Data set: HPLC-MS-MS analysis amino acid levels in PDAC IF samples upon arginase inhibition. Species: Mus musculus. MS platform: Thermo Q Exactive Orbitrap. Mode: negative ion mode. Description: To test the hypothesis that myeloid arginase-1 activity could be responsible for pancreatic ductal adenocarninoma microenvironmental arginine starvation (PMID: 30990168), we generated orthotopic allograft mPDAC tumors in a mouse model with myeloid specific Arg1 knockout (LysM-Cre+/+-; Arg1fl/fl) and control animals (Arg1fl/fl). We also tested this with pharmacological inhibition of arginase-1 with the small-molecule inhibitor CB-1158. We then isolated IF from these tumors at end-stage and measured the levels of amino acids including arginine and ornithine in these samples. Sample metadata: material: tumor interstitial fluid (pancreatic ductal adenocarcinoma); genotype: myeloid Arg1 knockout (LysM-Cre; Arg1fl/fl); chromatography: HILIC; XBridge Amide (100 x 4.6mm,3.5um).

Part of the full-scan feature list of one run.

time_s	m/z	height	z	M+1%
341	175.0249	2.7e4	-	-
342	254.9816	6.2e5	1	5
342	197.0432	1.2e5	-	-
342	125.9002	9.6e4	-	-
342	213.0171	8.4e4	-	-
342	210.9316	7.2e4	-	-
342	160.0404	6.0e4	-	-
342	357.0834	4.4e4	-	-
342	109.0043	4.1e4	-	-
342	401.3024	3.3e4	-	-
342	71.0503	3.1e4	-	-
342	188.9727	2.9e4	-	-
342	113.0608	2.8e4	-	-
342	119.0393	2.7e4	-	-
342	120.0568	2.7e4	-	-
342	150.0561	1.6e4	-	-
344	149.0608	6.8e5	1	8
344	464.3151	3.5e5	1	22
344	278.1527	2.0e5	-	-
344	125.0415	6.3e4	-	-
344	307.0678	4.5e4	-	-
344	358.2236	4.4e4	-	-
344	253.0752	4.2e4	-	-
344	321.1013	3.5e4	-	-
344	135.0499	2.9e4	-	-
344	336.9712	2.1e4	-	-
345	454.2926	1.6e5	1	27
345	125.0303	7.3e4	-	-
345	172.9989	3.4e4	-	-
345	125.0517	3.1e4	-	-
345	148.0439	2.3e4	-	-
345	60.0046	1.8e4	-	-
347	398.2664	1.8e5	1	19
347	309.0615	1.4e5	-	-
347	145.0871	1.3e5	-	-
347	329.1907	1.0e5	-	-
347	401.2409	9.5e4	-	-
347	109.0407	9.0e4	-	-
347	416.1931	7.2e4	-	-
347	141.0111	6.7e4	-	-
347	115.0358	6.4e4	-	-
347	149.0008	6.1e4	-	-
347	280.1500	5.5e4	-	-
347	217.0483	5.3e4	-	-
347	87.0454	4.6e4	-	-
347	333.1978	4.3e4	-	-
347	192.9907	4.2e4	-	-
347	247.1339	2.9e4	-	-
347	335.0905	2.8e4	-	-
347	233.0210	2.5e4	-	-
347	256.9775	2.5e4	-	-
347	375.1848	2.0e4	-	-
347	213.1132	1.6e4	-	-
348	136.9915	5.6e5	-	-
348	462.2992	2.8e5	1	25
348	126.0328	1.2e5	-	-
348	116.0517	1.1e5	-	-
348	299.0522	8.8e4	-	-
348	332.0592	7.3e4	-	-
348	117.9968	7.2e4	-	-
348	175.0977	7.1e4	-	-
348	207.0388	6.6e4	-	-
348	356.1036	6.2e4	-	-
348	451.3069	6.1e4	-	-
348	391.2857	5.7e4	-	-
348	223.0129	4.3e4	-	-
348	213.0120	4.2e4	-	-
348	319.1039	2.7e4	-	-
348	286.0487	2.7e4	-	-
348	194.9059	2.3e4	-	-
348	186.0772	2.2e4	-	-
348	201.1133	2.2e4	-	-
348	113.0551	2.0e4	-	-
348	393.9745	1.8e4	-	-
350	161.0123	3.0e4	-	-
350	341.2451	2.9e4	-	-
351	465.2861	1.6e5	1	33
351	147.0451	3.1e4	-	-
351	208.9991	2.6e4	-	-
351	261.0195	2.3e4	-	-
351	196.9944	2.2e4	-	-
351	293.1760	2.0e4	-	-
351	94.9906	1.9e4	-	-
351	146.0459	1.9e4	-	-
351	119.0315	1.8e4	-	-
352	436.2838	6.9e5	1	25
352	383.2443	6.4e5	1	23
352	333.1193	1.8e5	1	21
352	172.9580	9.3e4	-	-
352	460.2836	6.1e4	-	-
352	259.0224	5.9e4	-	-
352	405.2055	5.5e4	-	-
352	250.9817	4.1e4	-	-
352	125.0726	3.5e4	-	-
352	173.0820	2.9e4	-	-
352	407.2021	2.7e4	-	-
352	209.1182	2.7e4	-	-
352	211.0013	2.7e4	-	-
352	220.0383	2.2e4	-	-
352	405.2648	2.2e4	-	-
352	421.2182	1.9e4	-	-
354	311.2229	2.5e5	1	23
354	263.0407	1.2e5	-	-
354	329.2336	7.0e4	-	-
354	210.9897	6.9e4	-	-
354	419.2209	5.9e4	-	-
354	280.1320	4.8e4	-	-
354	187.0613	4.6e4	-	-
354	123.0564	2.9e4	-	-
354	243.0274	2.7e4	-	-
354	237.0082	2.7e4	-	-
354	121.0409	2.6e4	-	-
354	220.0180	2.3e4	-	-
354	210.9724	1.8e4	-	-
354	87.0202	1.5e4	-	-
355	293.0546	1.0e5	-	-
355	159.0299	9.2e4	-	-
355	186.0561	5.1e4	-	-
355	208.9046	2.1e4	-	-
355	96.9697	2.1e4	-	-
355	233.0181	1.9e4	-	-
355	233.0420	1.9e4	-	-
357	200.1292	1.3e5	-	-
357	480.3104	6.6e4	1	29
357	169.0871	6.0e4	-	-
357	210.1037	5.8e4	-	-
357	208.9777	5.8e4	-	-
357	117.0459	3.8e4	-	-
357	300.2002	3.1e4	-	-
357	295.0520	2.0e4	-	-
357	143.0543	1.7e4	-	-
357	309.2799	1.7e4	-	-
358	197.0223	1.8e5	-	-
358	347.0259	1.7e5	-	-
358	199.0193	6.8e4	-	-
358	339.0726	6.0e4	-	-
358	359.2918	5.3e4	-	-
358	383.0027	4.6e4	-	-
358	147.0664	4.1e4	-	-
358	320.1747	2.9e4	-	-
358	284.0554	2.8e4	-	-
358	434.2669	2.6e4	-	-
358	100.0404	2.3e4	-	-
358	159.9924	2.3e4	-	-
358	104.0352	1.8e4	-	-
358	135.9452	1.7e4	-	-
360	219.0146	2.5e5	-	-
360	161.0456	1.5e5	-	-
360	478.2943	1.1e5	-	-
360	208.9942	4.6e4	-	-
360	371.1573	3.7e4	-	-
360	99.0451	3.4e4	-	-
360	212.9873	3.3e4	-	-
360	119.0393	2.4e4	-	-
360	308.1001	2.4e4	-	-
360	267.2328	2.1e4	-	-
361	165.0558	4.3e5	1	8
361	369.2287	3.8e5	1	22
361	476.2784	7.9e4	-	-
361	298.1846	6.7e4	-	-
361	221.0666	5.6e4	-	-
361	149.0244	4.5e4	-	-
361	177.1650	3.1e4	-	-
361	193.0718	2.8e4	-	-
361	122.0724	2.5e4	-	-
361	299.2227	1.8e4	-	-
363	353.2336	5.2e5	1	21
363	452.2787	1.9e5	1	30
363	141.0227	7.3e4	-	-
363	185.0750	5.4e4	-	-
363	179.0351	4.1e4	-	-
363	257.0785	3.9e4	-	-
363	389.2102	3.7e4	-	-
363	217.0117	2.3e4	-	-
363	113.0550	2.0e4	-	-
363	231.9922	1.7e4	-	-
364	157.0870	3.3e5	-	-
364	92.9280	1.6e5	-	-
364	198.1137	1.5e5	-	-
364	108.9019	1.2e5	-	-
364	295.0455	8.8e4	-	-
364	141.0125	7.9e4	-	-
364	211.0725	7.7e4	-	-
364	141.0113	7.5e4	-	-
364	287.0020	5.0e4	-	-
364	415.1402	3.4e4	-	-
364	438.2992	3.3e4	-	-
364	171.0275	3.0e4	-	-
364	242.9696	2.9e4	-	-
364	400.3071	2.6e4	-	-
366	151.0513	9.3e4	-	-
366	110.8990	8.6e4	-	-
366	112.0168	6.9e4	-	-
366	178.0671	6.7e4	-	-
366	229.1444	6.3e4	-	-
366	185.0820	6.3e4	-	-
366	219.0070	2.8e4	-	-
366	203.0329	2.6e4	-	-
366	125.0247	2.3e4	-	-
367	91.0303	2.1e5	-	-
367	111.0149	1.6e5	-	-
367	228.1604	9.6e4	-	-
367	304.0788	8.6e4	-	-
367	357.1414	7.5e4	-	-
367	181.0637	7.0e4	-	-
367	151.0401	6.9e4	-	-
367	309.2073	6.3e4	-	-
367	210.9903	6.0e4	-	-
367	287.0884	4.5e4	-	-
367	199.0976	4.1e4	-	-
367	173.0456	2.7e4	-	-
367	187.0281	2.5e4	-	-
367	148.0616	2.1e4	-	-
367	271.2277	1.9e4	-	-
367	127.9966	1.8e4	-	-
367	112.9992	1.8e4	-	-
367	339.0023	1.7e4	-	-
368	353.1105	1.0e5	-	-
368	150.0561	7.4e4	-	-
368	235.9969	3.6e4	-	-
368	336.9712	2.0e4	-	-
370	186.9497	3.1e4	-	-
370	240.9715	2.5e4	-	-
370	66.0115	2.2e4	-	-
371	110.7758	1.1e5	-	-
371	184.9525	9.2e4	-	-
371	186.1136	3.0e4	-	-
371	119.0253	2.7e4	-	-
373	112.0170	5.0e5	1	5
373	193.0231	3.4e5	-	-
373	146.9967	2.3e5	-	-
373	208.9964	2.2e5	-	-
373	285.0363	1.6e5	-	-
373	169.8497	1.4e5	-	-
373	213.8257	1.4e5	-	-
373	101.0608	1.2e5	-	-
373	168.9787	1.1e5	-	-
373	138.8755	1.1e5	-	-
373	211.8271	1.0e5	-	-
373	215.8247	9.7e4	-	-
373	136.8776	9.6e4	-	-
373	261.0029	9.2e4	-	-
373	154.8492	9.1e4	-	-
373	273.0531	8.7e4	-	-
373	148.9936	8.2e4	-	-
373	152.8515	7.7e4	-	-
373	269.0091	6.2e4	-	-
373	111.2640	6.0e4	-	-
373	279.9462	5.5e4	-	-
373	160.9219	5.4e4	-	-
373	281.9440	5.2e4	-	-
373	297.2072	5.0e4	-	-
373	254.9222	4.8e4	-	-
373	245.0292	4.7e4	-	-
373	170.9760	4.6e4	-	-
373	91.0554	4.5e4	-	-
373	140.8726	4.2e4	-	-
373	230.8998	3.2e4	-	-
373	228.9020	3.0e4	-	-
373	212.9282	3.0e4	-	-
373	128.0529	2.1e4	-	-
374	192.9441	3.7e5	-	-
374	190.9462	3.5e5	-	-
374	182.8250	9.2e4	-	-
374	254.9194	6.4e4	-	-
374	254.9472	5.5e4	-	-
374	162.9199	4.9e4	-	-
374	180.8270	4.9e4	-	-
374	176.8959	4.7e4	-	-
374	184.8229	4.3e4	-	-
374	198.7988	4.0e4	-	-
374	156.8467	3.0e4	-	-
374	311.9743	2.4e4	-	-
376	159.1027	3.5e5	-	-
376	204.0666	2.6e5	1	11
376	111.0519	2.2e5	-	-
376	110.9890	2.1e5	-	-
376	285.2070	1.5e5	-	-
376	254.8822	1.3e5	-	-
376	228.9539	1.1e5	-	-
376	329.1371	9.5e4	-	-
376	226.9559	8.4e4	-	-
376	255.9647	8.2e4	-	-
376	253.9670	8.0e4	-	-
376	111.0264	7.3e4	-	-
376	319.0052	5.8e4	-	-
376	178.8939	4.8e4	-	-
376	102.0559	4.6e4	-	-
376	371.2442	3.7e4	-	-
377	160.8421	3.3e5	-	-
377	236.0928	2.1e5	-	-
377	222.7649	1.9e5	-	-
377	224.7627	1.7e5	-	-
377	178.8154	1.4e5	-	-
377	263.0593	1.3e5	-	-
377	167.8516	1.0e5	-	-
377	295.1917	1.0e5	-	-
377	220.7669	9.1e4	-	-
377	286.0659	8.5e4	-	-
377	316.0192	8.2e4	-	-
377	180.8131	7.5e4	-	-
377	213.1497	7.4e4	-	-
377	239.1651	7.1e4	-	-
377	216.9538	6.9e4	-	-
377	285.1107	6.1e4	-	-
377	111.0355	5.7e4	-	-
377	305.1429	5.6e4	-	-
377	270.7377	4.7e4	-	-
377	171.8478	4.4e4	-	-
377	105.9603	4.0e4	-	-
377	285.9567	3.8e4	-	-
377	226.7609	3.6e4	-	-
377	286.9774	2.9e4	-	-
377	215.1652	2.7e4	-	-
378	261.0438	6.3e5	-	-
378	449.1547	4.6e5	1	21
378	136.8917	3.2e5	-	-
378	266.1607	2.5e5	-	-
378	283.1915	2.3e5	1	18
378	165.0194	2.2e5	-	-
378	178.8442	2.1e5	-	-
378	467.3017	2.0e5	1	26
378	180.8422	1.9e5	-	-
378	487.1480	1.6e5	-	-
378	142.9172	1.4e5	-	-
378	266.7405	1.4e5	-	-
378	140.9193	1.3e5	-	-
378	271.9596	1.3e5	-	-
378	268.7393	1.2e5	-	-
378	282.0347	1.2e5	-	-
378	284.0326	1.1e5	-	-
378	135.8948	1.1e5	-	-
378	189.0042	1.1e5	-	-
378	288.0637	9.3e4	-	-
378	173.1183	7.2e4	-	-
378	181.0871	6.6e4	-	-
378	407.2805	6.1e4	-	-
378	130.0662	6.0e4	-	-
378	303.1272	5.8e4	-	-
378	311.1866	5.6e4	-	-
378	174.0561	5.3e4	-	-
378	174.9068	5.1e4	-	-
378	264.7424	4.8e4	-	-
378	287.9548	4.3e4	-	-
378	140.9864	3.6e4	-	-
378	254.9815	3.1e4	-	-
378	307.2643	2.8e4	-	-
378	180.0379	2.6e4	-	-
380	166.0510	5.8e5	1	8
380	202.1086	5.5e5	-	-
380	206.0823	3.6e5	1	10
380	405.2053	2.9e5	1	22
380	128.0176	2.3e5	-	-
380	269.9618	1.4e5	-	-
380	216.1095	1.2e5	-	-
380	176.8174	1.0e5	-	-
380	242.1166	7.1e4	-	-
380	131.0213	6.8e4	-	-
380	218.9517	5.8e4	-	-
380	96.9696	5.7e4	-	-
380	176.9048	5.7e4	-	-
380	203.1291	5.1e4	-	-
380	156.9843	4.7e4	-	-
380	241.1807	3.1e4	-	-
380	344.0175	2.8e4	-	-
381	281.1759	7.2e4	-	-
381	293.1757	6.9e4	-	-
381	271.1914	5.9e4	-	-
381	169.9918	5.1e4	-	-
381	214.1450	5.1e4	-	-
381	276.1055	5.1e4	-	-
381	126.0020	4.2e4	-	-
381	138.0562	3.6e4	-	-
381	238.0720	3.3e4	-	-
381	165.0669	2.6e4	-	-
381	127.0514	2.6e4	-	-
381	244.1135	2.6e4	-	-
381	239.0327	2.3e4	-	-
383	179.0383	4.6e5	-	-
383	127.0401	1.2e5	-	-
383	290.0630	9.1e4	-	-
383	300.9215	8.1e4	-	-
383	313.1196	7.8e4	-	-
383	141.0126	6.5e4	-	-
383	231.9920	4.9e4	-	-
383	195.0664	4.7e4	-	-
383	120.0166	3.1e4	-	-
383	249.1860	3.0e4	-	-
383	163.0261	2.8e4	-	-
383	199.0976	2.2e4	-	-
384	287.0884	4.6e5	1	12
384	192.0666	1.2e5	-	-
384	245.0929	4.5e4	-	-
384	298.0699	4.4e4	-	-
384	138.9875	3.9e4	-	-
384	184.0617	3.4e4	-	-
384	251.9513	3.3e4	-	-
386	100.0039	2.5e5	-	-
386	163.0402	1.3e5	-	-
386	323.0888	8.3e4	-	-
